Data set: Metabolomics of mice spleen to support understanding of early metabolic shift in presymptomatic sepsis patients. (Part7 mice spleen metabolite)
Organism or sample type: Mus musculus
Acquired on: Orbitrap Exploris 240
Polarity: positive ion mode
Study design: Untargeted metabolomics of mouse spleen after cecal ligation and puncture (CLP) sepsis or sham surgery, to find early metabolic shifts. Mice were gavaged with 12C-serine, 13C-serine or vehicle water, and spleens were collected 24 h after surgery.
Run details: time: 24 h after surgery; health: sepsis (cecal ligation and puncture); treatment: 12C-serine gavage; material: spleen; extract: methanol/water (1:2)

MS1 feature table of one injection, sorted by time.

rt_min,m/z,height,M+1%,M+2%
8.28,513.322,1.6e6,-,-
8.28,491.309,1.4e6,54,-
8.28,469.296,1.0e6,-,-
8.28,447.283,8.2e5,-,-
8.28,315.093,7.6e5,-,-
8.28,337.075,5.9e5,-,-
8.28,430.888,5.3e5,-,-
8.28,224.062,5.3e5,-,-
8.28,332.120,4.8e5,-,-
8.28,432.885,4.3e5,-,-
8.28,832.506,4.1e5,-,-
8.28,299.062,4.0e5,-,-
8.28,225.060,3.3e5,-,-
8.28,428.891,3.1e5,-,-
8.28,452.870,3.0e5,-,-
8.28,298.082,2.9e5,-,-
8.28,299.079,2.6e5,-,-
8.28,454.867,2.2e5,-,-
8.29,288.290,1.6e6,18,-
8.29,268.227,7.0e5,20,-
8.29,744.453,5.7e5,-,-
8.29,788.479,5.2e5,-,-
8.29,700.427,4.9e5,-,-
8.29,656.401,4.6e5,-,-
8.29,612.374,3.4e5,-,-
8.29,290.209,2.6e5,-,-
8.30,243.195,2.1e5,-,-
8.31,325.201,5.6e5,-,-
8.31,711.440,3.1e5,71,-
8.31,567.364,1.7e5,-,-
8.32,667.414,8.8e5,67,-
8.32,689.427,5.1e5,77,-
8.32,185.154,4.6e5,-,-
8.32,167.143,3.2e5,-,-
8.32,279.195,2.4e5,-,-
8.34,645.401,1.3e6,81,-
8.34,267.157,2.6e5,-,-
8.35,249.183,8.1e5,-,-
8.35,209.190,8.1e5,-,-
8.35,310.201,7.6e5,-,-
8.35,191.179,7.4e5,-,-
8.35,135.117,3.9e5,-,-
8.35,337.271,3.6e5,-,-
8.35,315.157,3.1e5,-,-
8.35,153.127,2.4e5,-,-
8.35,97.065,1.7e5,-,-
8.36,294.206,1.1e6,-,-
8.36,682.290,5.6e5,-,-
8.36,237.185,2.9e5,-,-
8.36,460.781,2.9e5,-,-
8.36,964.584,2.8e5,-,-
8.36,307.248,2.5e5,-,-
8.36,277.180,2.5e5,-,-
8.37,425.270,1.3e6,42,-
8.37,832.506,1.2e6,45,-
8.37,876.531,7.4e5,52,-
8.37,920.558,4.7e5,44,-
8.37,221.117,4.4e5,-,-
8.37,272.258,3.6e5,-,-
8.37,288.253,2.8e5,-,-
8.37,416.756,2.4e5,-,-
8.38,788.479,1.7e6,43,17
8.38,231.159,1.6e6,17,-
8.38,175.096,7.7e5,-,-
8.38,403.256,7.1e5,35,-
8.38,101.023,4.5e5,-,-
8.38,211.169,4.3e5,-,-
8.38,119.034,4.0e5,-,-
8.38,269.173,3.6e5,-,-
8.38,392.243,3.2e5,-,-
8.38,157.086,2.5e5,-,-
8.38,115.039,2.1e5,-,-
8.38,394.743,2.1e5,-,-
8.39,612.374,1.6e6,39,-
8.39,568.348,1.4e6,33,-
8.39,524.322,9.1e5,34,-
8.39,480.296,6.4e5,35,-
8.39,436.270,4.2e5,-,-
8.40,309.206,1.8e6,18,-
8.41,367.257,4.1e5,-,-
8.43,239.164,1.7e6,14,-
8.43,183.102,4.8e5,-,-
8.43,256.191,4.3e5,-,-
8.43,330.227,3.5e5,-,-
8.43,86.060,2.5e5,-,-
8.43,165.091,2.1e5,-,-
8.43,296.222,1.9e5,-,-
8.44,368.301,4.1e5,-,-
8.44,205.159,1.9e5,-,-
8.46,310.201,8.2e5,18,-
8.46,265.180,2.2e5,-,-
8.46,315.157,1.8e5,-,-
8.46,725.521,1.7e5,-,-
8.47,301.248,6.4e5,-,-
8.47,289.194,2.8e5,-,-
8.48,291.196,1.2e6,18,-
8.48,331.188,8.8e5,20,-
8.48,165.055,4.0e5,-,-
8.48,253.143,3.4e5,-,-
8.48,197.081,2.4e5,-,-
8.48,307.248,2.4e5,-,-
8.50,365.278,7.8e5,-,-
8.50,240.232,4.1e5,-,-
8.51,186.185,2.7e5,-,-
8.52,203.107,1.8e6,13,-
8.52,221.117,1.4e6,14,-
8.52,280.248,8.0e5,-,-
8.52,238.144,6.7e5,-,-
8.52,263.222,5.0e5,-,-
8.52,294.206,4.2e5,-,-
8.52,315.135,3.6e5,-,-
8.52,320.243,3.6e5,-,-
8.54,230.211,3.9e5,-,-
8.61,256.300,7.7e5,21,-
8.62,235.169,1.1e6,16,-
8.64,247.167,1.8e5,-,-
8.64,241.216,1.8e5,-,-
8.66,189.112,7.2e5,-,-
8.66,267.157,7.1e5,15,-
8.66,129.055,6.5e5,-,-
8.66,87.044,6.0e5,-,-
8.66,101.060,3.3e5,-,-
8.68,316.321,2.2e5,-,-
8.69,337.235,4.4e5,-,-
8.69,315.253,3.6e5,-,-
8.70,332.279,5.0e5,-,-
8.70,297.242,4.8e5,-,-
8.70,382.296,4.4e5,-,-
8.70,279.232,4.3e5,-,-
8.71,315.264,7.7e5,18,-
8.71,181.159,2.0e5,-,-
8.74,288.253,3.5e5,-,-
8.74,219.174,3.3e5,-,-
8.74,186.185,1.9e5,-,-
8.76,212.201,5.2e5,-,-
8.76,98.984,3.6e5,-,-
8.76,279.204,3.4e5,-,-
8.76,163.075,3.2e5,-,-
8.76,211.109,3.0e5,-,-
8.76,155.047,1.8e5,-,-
8.76,193.122,1.7e5,-,-
8.77,177.127,3.1e5,-,-
8.80,786.601,1.8e5,-,-
8.81,451.276,9.4e5,29,-
8.81,429.340,8.6e5,-,-
8.81,376.293,4.8e5,-,-
8.81,581.232,3.9e5,-,-
8.81,341.305,1.7e5,-,-
8.81,678.338,1.7e5,-,-
8.82,213.148,1.1e6,-,-
8.82,444.362,8.8e5,-,-
8.82,316.321,8.2e5,-,-
8.82,540.269,7.3e5,34,-
8.82,467.239,6.9e5,31,-
8.82,474.354,4.0e5,-,-
8.82,271.238,3.4e5,-,-
8.82,613.169,2.8e5,-,-
8.82,513.245,2.3e5,-,-
8.82,503.290,2.1e5,-,-
8.82,635.151,2.0e5,-,-
8.83,310.310,1.4e6,25,-
8.83,267.172,5.6e5,-,-
8.83,349.259,5.5e5,-,-
8.84,257.211,1.1e6,17,-
8.84,366.285,7.8e5,18,-
8.84,380.300,3.5e5,-,-
8.84,834.603,2.0e5,-,-
8.84,810.601,1.7e5,-,-
8.85,387.214,7.1e5,-,-
8.85,310.201,2.8e5,-,-
8.85,415.247,2.0e5,-,-
8.86,335.125,1.5e6,19,-
8.86,248.258,4.9e5,-,-
8.86,351.099,3.8e5,-,-
8.86,239.070,3.1e5,-,-
8.86,344.185,3.0e5,-,-
8.86,164.042,1.8e5,-,-
8.87,195.102,5.7e5,-,-
8.87,265.216,5.1e5,-,-
8.87,177.091,2.2e5,-,-
8.88,266.209,1.3e6,13,-
8.88,269.247,5.3e5,-,-
8.88,223.096,4.3e5,-,-
8.91,309.119,2.1e5,-,-
8.91,445.276,1.9e5,-,-
8.93,383.204,9.0e5,-,-
8.93,129.055,6.5e5,-,-
8.93,203.128,3.8e5,-,-
8.93,281.173,3.7e5,-,-
8.93,378.249,3.0e5,-,-
8.93,143.070,3.0e5,-,-
8.93,332.292,2.9e5,-,-
8.94,297.082,1.6e6,-,-
8.94,222.183,1.4e6,13,-
8.94,223.064,7.8e5,-,-
8.94,167.055,4.6e5,-,-
8.94,371.101,4.3e5,32,-
8.94,298.082,3.6e5,-,-
8.94,299.062,2.2e5,-,-
8.94,149.045,2.2e5,-,-
8.94,299.079,2.0e5,-,-
8.97,181.050,4.5e5,-,-
8.97,317.115,4.2e5,-,-
8.97,330.210,1.9e5,-,-
8.98,233.211,5.1e5,-,-
8.98,359.291,3.1e5,-,-
9.01,129.055,3.5e5,-,-
9.01,332.331,3.4e5,-,-
9.01,217.143,3.1e5,-,-
9.01,111.044,1.8e5,-,-
9.02,399.235,6.2e5,23,-
9.02,277.237,3.8e5,-,-
9.02,359.243,3.4e5,-,-
9.03,382.316,1.8e5,-,-
9.03,426.343,1.8e5,-,-
9.04,271.227,1.5e6,16,-
9.04,285.242,7.9e5,15,-
9.04,293.209,1.9e5,-,-
9.05,659.983,2.0e5,-,-
9.06,275.222,7.8e5,16,-
9.06,183.174,1.8e5,-,-
9.07,275.258,7.6e5,-,-
9.07,292.285,6.7e5,-,-
9.07,233.190,3.3e5,-,-
9.07,355.215,3.1e5,-,-
9.07,411.253,2.0e5,-,-
9.07,396.240,1.8e5,-,-
9.08,719.491,7.8e5,46,-
9.08,399.250,6.9e5,-,-
9.08,392.281,6.4e5,-,-
9.08,415.247,2.9e5,-,-
9.08,375.255,2.9e5,-,-
9.08,659.482,2.6e5,-,-
9.08,316.321,2.1e5,-,-
9.08,131.070,1.8e5,-,-
9.09,397.236,5.5e5,-,-
9.09,357.244,4.7e5,-,-
9.09,406.297,3.4e5,-,-
9.09,203.086,2.5e5,-,-
9.09,727.478,2.5e5,-,-
9.11,321.166,6.9e5,-,-
9.11,787.981,2.0e5,-,-
9.13,200.201,1.4e6,13,-
9.13,297.082,2.7e5,-,-
9.13,592.129,2.6e5,-,-
9.15,416.367,7.1e5,24,-
9.18,247.227,8.2e5,15,-
9.18,616.463,1.7e5,-,-
9.19,423.241,5.9e5,26,-
9.19,467.205,2.8e5,-,-
9.19,445.223,2.2e5,-,-
9.20,421.223,1.3e6,20,-
9.20,416.268,1.2e6,18,-
9.20,319.284,9.5e5,16,-
9.20,459.179,8.8e5,20,-
9.20,326.378,4.6e5,-,-
9.20,255.232,3.4e5,-,-
9.20,387.274,2.4e5,-,-
9.20,422.311,2.3e5,-,-
9.20,572.437,1.9e5,-,-
9.20,683.293,1.7e5,-,-
9.21,291.253,1.3e6,16,-
9.21,308.279,6.0e5,21,-
9.21,335.279,5.7e5,22,-
9.21,427.267,5.6e5,22,-
9.21,396.332,4.0e5,-,-
9.21,484.385,2.4e5,-,-
9.21,528.411,2.0e5,-,-
9.21,787.815,1.9e5,-,-
9.21,213.185,1.8e5,-,-
9.22,352.306,6.1e5,19,-
9.22,746.456,2.8e5,-,-
9.23,273.185,1.5e6,21,-
9.25,300.290,2.0e5,-,-
9.25,279.231,1.7e5,-,-
9.26,394.280,1.2e6,24,-
9.26,746.510,4.5e5,-,-
9.26,415.210,3.3e5,-,-
9.26,746.773,1.8e5,-,-
9.27,359.243,1.7e6,22,-
9.27,292.248,1.3e6,19,-
9.27,318.244,5.6e5,-,-
9.27,579.404,5.2e5,-,-
9.27,574.449,4.3e5,-,-
9.27,323.200,4.1e5,-,-
9.27,109.101,3.8e5,-,-
9.27,788.038,3.8e5,-,-
9.27,301.218,3.8e5,-,-
9.27,201.185,3.6e5,-,-
9.27,372.347,3.5e5,-,-
9.27,306.264,3.2e5,-,-
9.27,468.308,3.1e5,-,-
9.27,788.149,2.7e5,-,-
9.27,834.275,2.3e5,-,-
9.27,375.146,2.2e5,-,-
9.27,377.253,2.0e5,-,-
9.27,834.157,1.7e5,-,-
9.27,315.234,1.7e5,-,-
9.28,95.085,4.3e5,-,-
9.28,746.721,4.2e5,-,-
9.28,385.293,3.6e5,-,-
9.28,310.238,3.5e5,-,-
9.28,746.562,2.9e5,-,-
9.28,746.614,2.7e5,-,-
9.28,709.381,2.7e5,-,-
9.28,709.285,2.6e5,-,-
9.28,787.927,2.0e5,-,-
9.28,337.216,1.8e5,-,-
9.29,487.231,1.1e6,27,-
9.29,465.249,1.0e6,29,-
9.29,191.179,8.9e5,16,-
9.29,363.311,6.5e5,-,-
9.29,503.205,3.8e5,-,-
9.29,787.981,3.7e5,-,-
9.29,233.190,3.7e5,-,-
9.29,788.092,3.4e5,-,-
9.29,394.353,2.1e5,-,-
9.29,645.466,1.8e5,-,-
9.30,268.227,1.1e6,16,-
9.30,637.469,2.2e5,94,-
9.31,746.403,2.0e5,-,-
9.32,373.306,6.4e5,-,-
9.33,295.227,2.1e5,-,-
9.36,387.274,5.9e5,19,-
9.36,429.319,5.5e5,20,-
9.36,531.258,4.4e5,-,-
9.39,247.227,5.0e5,-,-
9.40,383.304,2.7e5,-,-
9.40,253.216,2.1e5,-,-
9.42,405.285,8.1e5,20,18
9.43,548.346,1.6e6,31,-
9.43,271.190,4.1e5,-,-
9.43,293.172,2.8e5,-,-
9.43,288.217,1.9e5,-,-
9.43,473.345,1.8e5,-,-
9.43,741.459,1.7e5,97,-
9.44,341.305,1.5e6,24,-
9.44,397.272,8.6e5,22,-
9.44,344.226,3.6e5,-,-
9.44,719.445,2.8e5,94,-
9.44,615.455,2.7e5,-,-
9.44,364.227,2.0e5,-,-
9.44,413.251,1.8e5,-,-
9.45,376.342,1.7e6,26,-
9.45,697.432,5.7e5,60,-
9.45,390.358,3.3e5,27,-
9.45,267.268,1.8e5,-,-
9.47,371.327,1.2e6,24,-
9.47,675.419,6.7e5,71,-
9.47,393.310,2.0e5,-,-
9.49,653.406,9.1e5,85,-
9.50,592.373,1.3e6,30,-
9.50,631.393,1.2e6,67,-
9.51,609.380,1.6e6,70,-
9.51,704.515,2.3e5,-,-
9.51,615.957,1.7e5,-,-
9.52,258.243,1.0e6,16,-
9.53,660.489,2.4e5,-,-
9.54,556.442,1.2e6,30,-
9.54,636.399,9.6e5,37,-
9.54,572.437,4.8e5,32,-
9.54,616.462,3.9e5,32,-
9.55,107.070,9.5e5,-,-
9.55,425.215,8.9e5,24,-
9.55,329.160,8.7e5,16,-
9.55,269.209,2.8e5,-,-
9.55,280.225,2.4e5,-,-
9.55,264.253,2.2e5,-,-
9.55,361.222,2.1e5,-,-
9.56,484.385,1.2e6,27,-
9.56,528.411,8.3e5,31,-
9.57,440.358,1.7e6,25,-
9.57,433.274,4.3e5,31,-
9.57,408.253,2.0e5,-,-
9.58,291.253,1.6e6,16,-
9.58,494.324,1.3e6,28,-
9.58,352.306,1.2e6,17,-
9.58,335.279,1.2e6,19,-
9.58,680.425,8.0e5,29,-
9.58,308.280,6.5e5,-,-
9.58,600.468,5.8e5,33,-
9.58,379.306,2.9e5,-,-
9.60,284.331,6.2e5,21,-
9.60,936.568,4.4e5,66,-
9.61,477.301,1.8e6,59,-
9.61,330.337,6.5e5,-,-
9.61,433.776,3.0e5,-,-
9.61,593.442,2.4e5,-,-
9.62,285.206,1.4e6,18,-
9.62,892.542,8.1e5,52,16
9.62,724.451,5.1e5,34,-
9.62,644.494,2.3e5,-,-
9.62,320.243,2.2e5,-,-
9.63,455.288,1.1e6,62,-
9.63,341.172,2.3e5,-,-
9.63,241.216,2.0e5,-,-
9.64,848.516,1.2e6,49,14
9.64,593.944,1.7e5,-,-
9.65,387.274,2.3e5,-,-
9.65,768.477,2.3e5,-,-
